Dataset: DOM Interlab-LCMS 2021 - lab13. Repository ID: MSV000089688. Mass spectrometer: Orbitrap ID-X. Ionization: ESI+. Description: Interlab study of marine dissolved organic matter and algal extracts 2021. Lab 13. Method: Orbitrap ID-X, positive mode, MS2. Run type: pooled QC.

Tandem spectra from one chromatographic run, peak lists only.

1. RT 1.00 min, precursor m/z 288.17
**high (above 40% of base peak)** 227.12
**mid (10-40%)** 209.09 / 255.14 / 265.14 / 283.16
**low (below 10%)** 173.54 / 229.17 / 237.11 / 250.16

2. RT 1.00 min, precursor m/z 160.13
**high (above 40% of base peak)** 114.08 / 132.11
**mid (10-40%)** 57.00 / 73.01 / 91.04 / 116.09 / 150.13
**low (below 10%)** 60.10 / 71.03 / 160.23

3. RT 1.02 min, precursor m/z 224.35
**high (above 40% of base peak)** 114.08 / 132.10 / 160.13 / 224.35
**mid (10-40%)** 79.13 / 93.16 / 121.18 / 142.10 / 165.22
**low (below 10%)** 57.00 / 58.12 / 60.14 / 73.01 / 91.04 / 91.14 / 155.14 / 156.13 / 183.17

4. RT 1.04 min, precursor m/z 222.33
**high (above 40% of base peak)** 112.08 / 140.10 / 222.33
**mid (10-40%)** 58.12 / 91.14 / 119.17 / 130.11 / 135.18 / 158.13 / 178.30
**low (below 10%)** 55.00 / 71.01 / 96.07 / 107.16 / 113.08 / 118.16 / 141.10 / 159.13 / 163.20 / 173.54 / 222.37 / 222.41

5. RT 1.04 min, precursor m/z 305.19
**high (above 40% of base peak)** 254.13
**mid (10-40%)** 164.05 / 173.54 / 174.04 / 182.08 / 192.07 / 227.12 / 277.17 / 282.15 / 283.16
**low (below 10%)** 201.33 / 210.10 / 255.14 / 259.14 / 305.46

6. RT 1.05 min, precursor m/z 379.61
**high (above 40% of base peak)** 232.31 / 250.33
**mid (10-40%)** 233.31 / 251.34
**low (below 10%)** 105.14 / 152.21 / 173.54 / 204.28 / 287.14

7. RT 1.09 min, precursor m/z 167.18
**high (above 40% of base peak)** 85.04
**mid (10-40%)** 103.07 / 121.10
**low (below 10%)** 57.02 / 57.09 / 103.06 / 107.19 / 126.11 / 167.27

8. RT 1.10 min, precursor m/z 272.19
**high (above 40% of base peak)** 85.04 / 175.07 / 193.10 / 249.15
**mid (10-40%)** 103.07 / 173.55 / 203.10 / 211.13 / 221.12 / 231.12
**low (below 10%)** 56.03 / 62.18 / 68.21 / 70.75 / 84.78 / 102.65 / 111.30 / 122.79 / 125.06 / 135.33 / 154.68 / 167.59 / 188.54 / 221.10 / 239.15 / 267.18 / 268.46

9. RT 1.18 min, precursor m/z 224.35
**high (above 40% of base peak)** 114.08 / 132.10 / 160.13
**mid (10-40%)** 73.01 / 93.16 / 142.10 / 224.35
**low (below 10%)** 57.00 / 79.13 / 91.04 / 121.18 / 155.14 / 156.13 / 165.22 / 183.17

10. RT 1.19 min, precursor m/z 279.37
**high (above 40% of base peak)** 279.37
**mid (10-40%)** 149.17 / 219.27
**low (below 10%)** 57.13 / 172.09 / 173.54 / 173.55 / 201.24 / 216.13 / 216.15 / 234.15

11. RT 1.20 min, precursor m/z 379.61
**high (above 40% of base peak)** 232.31 / 250.33
**mid (10-40%)** 233.31 / 251.34
**low (below 10%)** 71.16 / 105.14 / 173.55 / 316.20

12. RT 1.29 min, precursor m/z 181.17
**high (above 40% of base peak)** 117.09
**mid (10-40%)** 57.99 / 112.08 / 130.11 / 140.13
**low (below 10%)** 57.02 / 71.01 / 158.13 / 173.55
